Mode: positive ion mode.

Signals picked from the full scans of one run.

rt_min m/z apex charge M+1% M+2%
6.09 143.967 1.4e1 - - -
6.10 144.984 5.1e0 - - -
6.11 145.936 1.3e1 - - -
6.13 126.957 7.5e0 - - -
6.14 102.089 1.0e1 - - -
6.15 115.967 1.5e1 - - -
6.15 145.929 1.1e1 - - -
6.15 211.139 8.1e0 - - -
6.16 130.018 1.5e1 - - -
6.17 141.960 5.4e1 - - -
6.17 159.966 1.3e1 - - -
6.17 129.999 6.1e0 - - -
6.19 112.017 2.7e1 - - -
6.19 154.995 2.4e1 - - -
6.21 128.949 4.3e1 - - -
6.22 182.977 1.5e1 - - -
6.23 128.953 4.7e1 - - -
6.23 110.017 1.9e1 - - -
6.24 186.956 3.9e1 - - -
6.27 111.982 2.4e1 - - -
6.27 112.955 1.0e1 - - -
6.27 112.517 6.0e0 - - -
6.27 144.986 5.1e0 - - -
6.27 143.958 1.2e1 - - -
6.28 145.933 1.4e1 - - -
6.29 130.011 1.6e1 - - -
6.29 169.984 1.3e1 - - -
6.33 430.130 4.6e1 - - -
6.33 241.881 1.3e1 - - -
6.33 115.966 1.7e1 - - -
6.33 111.522 1.2e1 - - -
6.34 669.170 2.5e1 - - -
6.34 102.093 8.1e0 - - -
6.36 137.985 7.1e0 - - -
6.36 449.248 5.7e0 - - -
6.38 156.965 1.2e1 - - -
6.38 186.957 4.2e1 - - -
6.40 143.963 1.1e1 - - -
6.41 873.181 4.4e1 - - -
6.41 112.017 2.8e1 - - -
